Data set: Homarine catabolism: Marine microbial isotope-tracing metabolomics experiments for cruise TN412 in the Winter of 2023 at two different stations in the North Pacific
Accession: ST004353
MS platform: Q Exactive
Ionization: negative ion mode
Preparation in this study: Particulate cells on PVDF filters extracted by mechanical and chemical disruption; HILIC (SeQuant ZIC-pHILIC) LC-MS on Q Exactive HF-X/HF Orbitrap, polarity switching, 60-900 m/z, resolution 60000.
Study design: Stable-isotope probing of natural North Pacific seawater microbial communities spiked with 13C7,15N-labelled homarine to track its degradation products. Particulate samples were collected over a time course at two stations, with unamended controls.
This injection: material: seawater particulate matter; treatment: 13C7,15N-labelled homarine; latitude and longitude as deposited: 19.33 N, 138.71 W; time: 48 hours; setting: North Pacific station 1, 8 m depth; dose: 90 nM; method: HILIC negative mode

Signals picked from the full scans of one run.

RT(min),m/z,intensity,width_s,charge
13.55,146.965,1.0e5,56,-
13.56,145.013,1.3e5,8,-
13.56,159.029,4.7e4,11,-
13.56,284.268,3.9e4,33,-
13.58,186.933,2.3e4,9,-
13.59,434.843,3.5e4,14,-
13.59,161.008,2.9e4,8,-
13.61,61.001,2.1e5,8,-
13.61,101.023,1.2e5,22,-
13.61,235.121,5.2e4,110,-
13.63,177.040,1.6e5,11,-
13.63,290.903,3.7e4,9,-
13.63,199.170,3.4e4,14,-
13.64,165.040,2.6e4,10,-
13.67,350.870,4.5e4,77,-
13.69,83.024,1.3e5,8,-
13.69,107.035,1.2e5,9,-
13.69,109.040,1.1e5,7,-
13.69,167.057,3.4e4,38,-
13.70,288.887,4.1e4,8,-
13.70,170.996,2.9e4,21,-
13.72,61.017,1.1e5,16,-
13.72,204.913,7.2e4,60,-
13.72,194.939,2.6e4,7,-
13.73,222.915,1.8e5,127,-
13.73,283.638,5.5e4,217,-
13.73,339.905,3.7e4,17,-
13.73,157.011,3.7e4,12,-
13.73,96.987,3.3e4,18,-
13.75,206.046,5.0e4,25,-
13.75,283.629,3.8e4,37,-
13.75,199.170,2.9e4,17,-
13.77,226.914,3.3e4,22,-
13.78,376.860,3.8e4,29,-
13.78,124.050,1.9e4,5,-
13.80,212.877,3.8e4,9,-
13.81,61.004,6.5e4,25,-
13.81,440.861,3.9e4,21,-
13.81,290.902,3.6e4,7,-
13.83,214.080,1.8e5,76,-
13.83,312.902,5.2e4,53,-
13.83,118.008,4.1e4,20,-
13.83,133.032,2.3e4,10,-
13.84,272.922,4.0e4,12,-
13.86,131.034,1.1e5,14,-
13.87,314.886,5.3e4,6,-
13.87,163.024,3.9e4,16,-
13.89,91.029,1.3e5,4,-
13.91,61.027,6.3e4,13,-
13.91,113.023,2.9e4,7,-
13.92,197.006,4.1e4,8,-
13.92,336.868,2.4e4,9,-
13.94,161.045,8.5e4,11,-
13.94,61.005,5.9e4,23,-
13.94,241.030,3.7e4,5,-
13.95,339.904,5.1e4,7,-
13.97,137.027,5.1e4,9,-
13.98,201.038,4.2e4,9,-
14.00,115.003,1.1e5,10,-
14.00,416.842,3.1e4,18,-
14.01,71.013,6.7e4,49,-
14.01,276.901,3.6e4,30,-
14.01,124.003,2.9e4,7,-
14.01,168.049,2.2e4,7,-
14.03,246.930,8.2e4,85,-
14.03,87.008,7.6e4,7,-
14.05,211.277,5.9e4,7,-
14.05,310.878,5.4e4,25,-
14.05,212.877,4.5e4,33,-
14.05,135.970,3.0e4,39,-
14.06,61.017,8.3e4,21,-
14.08,109.040,2.2e5,4,-
14.08,86.024,4.4e4,21,-
14.08,124.048,4.1e4,7,-
14.09,434.843,5.7e4,26,-
14.09,314.886,3.8e4,21,-
14.11,96.987,4.7e4,11,-
14.14,141.000,1.0e5,27,-
14.14,95.975,4.2e4,7,-
14.17,114.935,2.8e4,4,-
14.20,148.025,4.5e4,79,-
14.22,328.925,6.3e4,13,-
14.22,250.948,6.2e4,49,-
14.22,181.014,5.0e4,12,-
14.22,199.170,3.7e4,21,-
14.23,328.879,1.1e5,31,-
14.23,354.879,4.4e4,9,-
14.25,113.023,3.4e4,9,-
14.26,131.034,3.8e4,7,-
14.28,210.059,1.0e5,63,-
14.28,212.017,4.9e4,65,-
14.28,101.980,3.4e4,5,-
14.29,440.861,2.1e5,5,-
14.29,144.975,1.6e5,4,-
14.31,80.011,2.0e5,4,-
14.31,80.916,1.1e5,6,-
14.31,96.987,8.4e4,7,-
14.31,78.918,7.6e4,7,-
14.31,288.887,5.5e4,27,-
14.31,291.895,5.4e4,7,-
